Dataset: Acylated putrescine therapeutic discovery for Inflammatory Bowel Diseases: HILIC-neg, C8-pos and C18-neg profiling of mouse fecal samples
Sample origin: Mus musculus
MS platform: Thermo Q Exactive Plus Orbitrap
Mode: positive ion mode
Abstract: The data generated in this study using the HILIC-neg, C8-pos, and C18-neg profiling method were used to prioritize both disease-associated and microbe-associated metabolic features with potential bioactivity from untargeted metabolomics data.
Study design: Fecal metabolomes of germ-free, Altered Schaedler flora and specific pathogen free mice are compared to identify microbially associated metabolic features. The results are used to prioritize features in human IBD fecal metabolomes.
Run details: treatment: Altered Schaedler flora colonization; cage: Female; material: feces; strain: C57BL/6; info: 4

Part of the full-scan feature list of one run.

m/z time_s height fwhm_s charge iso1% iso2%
449.153 30 8.3e5 14 - - -
238.067 30 3.3e5 13 - - -
237.075 31 7.8e5 13 - - -
275.125 33 3.8e5 2 1 13 -
251.160 33 9.8e5 2 1 11 1
297.107 33 7.5e5 2 1 14 -
294.167 33 5.8e5 2 1 12 -
274.139 33 5.1e5 2 1 12 -
321.195 34 5.2e5 2 1 14 -
392.178 34 4.3e5 2 1 18 -
357.249 34 9.0e5 2 1 18 -
287.244 34 5.0e5 3 1 15 -
252.045 34 4.9e5 15 1 12 8
313.081 34 4.5e5 2 1 11 7
348.126 34 3.6e5 4 1 13 -
464.187 34 6.6e5 2 1 20 -
346.090 35 1.5e6 2 - - -
266.160 35 1.0e6 4 1 13 7
259.069 35 6.9e5 2 1 10 8
262.069 35 6.6e5 2 - - -
244.140 35 6.6e5 2 1 8 -
309.165 35 3.8e5 6 1 14 -
491.247 35 1.2e6 3 1 25 9
319.161 35 7.8e5 5 - - -
301.150 35 7.0e5 6 1 13 -
258.156 35 4.3e5 3 - - -
227.079 35 1.7e6 3 - - -
330.116 35 1.5e6 4 1 11 -
246.095 35 9.5e5 6 1 9 -
228.146 35 8.8e5 2 - - -
522.203 35 7.6e5 5 1 23 -
243.095 35 7.6e5 4 - - -
527.158 35 7.5e5 4 1 19 -
236.149 36 1.2e6 6 1 11 -
328.079 36 7.4e5 3 - - -
280.092 36 6.7e5 3 - - -
360.150 36 3.6e5 4 - - -
315.133 36 3.4e5 5 - - -
343.090 36 3.2e5 3 - - -
312.105 36 8.7e5 2 1 13 -
229.130 36 3.7e5 6 - - -
258.131 36 3.1e5 3 - - -
327.116 36 9.1e5 5 1 15 -
365.105 36 5.0e5 5 - - -
341.111 36 4.3e5 4 - - -
299.128 36 3.8e5 5 - - -
478.165 36 3.7e5 4 - - -
233.063 36 3.2e5 5 - - -
342.139 36 1.8e6 5 1 15 -
456.171 36 1.5e6 3 1 20 11
260.053 36 1.2e6 5 1 10 -
325.137 36 5.9e5 5 - - -
303.119 36 5.5e5 5 - - -
325.113 36 5.4e5 5 - - -
313.176 36 5.1e5 5 - - -
472.145 36 4.4e5 2 - - -
335.095 36 4.1e5 5 - - -
256.082 36 3.5e5 6 - - -
314.121 36 3.2e5 5 - - -
235.119 37 1.5e6 5 - - -
267.134 37 1.5e6 5 1 14 -
356.218 37 9.3e5 6 - - -
248.149 37 8.0e5 5 - - -
305.134 37 6.7e5 5 - - -
393.169 37 4.4e5 3 - - -
283.165 37 4.2e5 5 - - -
271.165 37 3.5e5 9 - - -
266.095 37 3.4e5 4 - - -
264.144 37 1.1e6 5 - - -
289.139 37 9.6e5 8 - - -
460.221 37 8.5e5 3 - - -
269.150 37 7.5e5 5 1 16 -
327.095 37 6.5e5 4 1 17 -
274.092 37 6.0e5 4 - - -
299.160 37 5.0e5 6 - - -
330.155 37 4.4e5 5 - - -
237.160 37 4.0e5 8 - - -
311.197 37 3.9e5 5 - - -
476.195 37 3.7e5 2 - - -
398.229 37 1.2e6 5 1 22 -
284.197 37 7.9e5 6 - - -
511.292 37 7.7e5 5 1 29 -
354.155 37 6.7e5 5 1 26 -
266.186 37 6.4e5 5 - - -
307.165 37 5.1e5 9 - - -
291.134 37 4.9e5 8 - - -
437.127 37 4.8e5 5 - - -
273.144 37 4.3e5 9 - - -
251.138 37 3.1e5 9 - - -
448.205 37 1.5e6 9 1 24 12
494.210 37 1.1e6 5 1 27 -
226.155 37 9.4e5 5 1 16 -
287.143 37 8.9e5 5 - - -
539.323 37 8.6e5 3 - - -
281.186 37 7.0e5 4 1 15 -
258.110 37 5.9e5 6 - - -
240.123 37 5.3e5 9 - - -
303.155 37 5.1e5 11 - - -
333.145 37 4.5e5 8 - - -
320.172 37 4.5e5 4 - - -
259.129 37 4.4e5 8 - - -
294.181 37 4.3e5 7 - - -
359.265 37 3.5e5 8 - - -
396.213 37 3.5e5 5 - - -
332.254 37 3.5e5 3 - - -
265.191 37 3.4e5 6 - - -
304.166 37 3.3e5 6 - - -
317.150 38 7.7e5 5 - - -
263.233 38 5.5e5 3 - - -
230.139 38 3.2e5 5 - - -
271.140 39 8.5e5 9 - - -
295.127 39 6.6e5 5 - - -
300.144 39 5.8e5 7 - - -
246.134 39 3.4e5 10 - - -
228.084 39 5.3e5 4 - - -
252.084 39 4.7e5 4 - - -
234.085 39 3.7e5 3 - - -
268.117 39 3.1e5 9 - - -
286.069 39 8.3e5 3 1 23 -
269.113 39 5.9e5 6 - - -
285.144 39 4.1e5 10 - - -
281.150 40 1.2e6 9 1 18 -
256.177 40 1.0e6 5 - - -
248.101 40 5.2e5 2 - - -
224.113 40 4.1e5 6 - - -
290.123 40 3.4e5 6 - - -
249.085 40 6.8e5 3 - - -
334.093 40 5.5e5 6 - - -
266.123 40 4.3e5 11 - - -
285.156 40 3.6e5 8 - - -
230.102 40 1.4e6 7 - - -
226.119 40 3.6e5 6 - - -
342.166 40 3.8e5 6 - - -
294.101 41 6.6e5 8 - - -
439.219 41 3.3e5 3 - - -
257.100 41 3.2e5 7 - - -
311.160 41 5.8e5 9 - - -
296.160 41 5.0e5 6 - - -
380.218 41 4.8e5 5 - - -
387.189 41 3.7e5 4 - - -
275.124 41 3.1e5 3 - - -
359.164 41 1.5e6 4 1 23 -
265.155 41 1.3e6 9 - - -
304.150 41 1.1e6 3 - - -
358.197 41 1.1e6 3 - - -
539.323 41 8.9e5 5 - - -
276.144 41 7.8e5 3 - - -
276.108 41 7.1e5 5 - - -
357.213 41 6.6e5 4 - - -
279.134 41 6.2e5 5 - - -
281.113 41 6.0e5 4 - - -
397.208 41 5.8e5 4 - - -
338.171 41 4.8e5 5 - - -
416.250 41 4.8e5 3 - - -
279.170 41 4.7e5 5 - - -
332.197 41 4.5e5 3 - - -
235.144 41 4.3e5 4 - - -
237.123 41 3.9e5 8 - - -
274.176 41 3.7e5 4 - - -
300.202 41 3.6e5 4 - - -
221.165 41 3.6e5 3 - - -
298.090 41 3.5e5 6 - - -
451.219 41 3.5e5 3 - - -
334.161 41 3.5e5 4 - - -
365.171 41 3.5e5 4 - - -
325.176 41 3.5e5 9 - - -
234.134 41 3.4e5 5 - - -
256.191 41 3.4e5 4 - - -
387.176 41 3.3e5 3 - - -
302.171 41 3.3e5 2 - - -
270.192 42 1.9e6 6 1 14 -
232.154 42 1.8e6 4 - - -
310.176 42 1.6e6 5 - - -
322.213 42 1.3e6 4 1 20 -
521.159 42 1.2e6 3 1 36 -
246.206 42 1.1e6 3 - - -
278.233 42 1.1e6 3 - - -
326.208 42 1.1e6 5 - - -
328.223 42 1.1e6 3 - - -
247.129 42 1.0e6 3 - - -
318.166 42 1.0e6 3 - - -
326.171 42 1.0e6 4 - - -
321.217 42 9.8e5 3 - - -
367.150 42 9.4e5 4 - - -
263.139 42 8.8e5 4 - - -
332.218 42 8.8e5 3 - - -
339.155 42 8.5e5 3 - - -
388.254 42 8.4e5 3 - - -
344.182 42 8.0e5 3 - - -
288.192 42 7.9e5 3 - - -
243.134 42 7.7e5 9 - - -
255.134 42 7.7e5 11 - - -
354.202 42 7.6e5 10 - - -
286.176 42 7.6e5 3 - - -
345.213 42 7.6e5 3 - - -
520.333 42 7.6e5 3 - - -
225.123 42 7.4e5 11 - - -
432.281 42 7.3e5 3 - - -
300.192 42 7.3e5 3 - - -
335.160 42 7.0e5 4 - - -
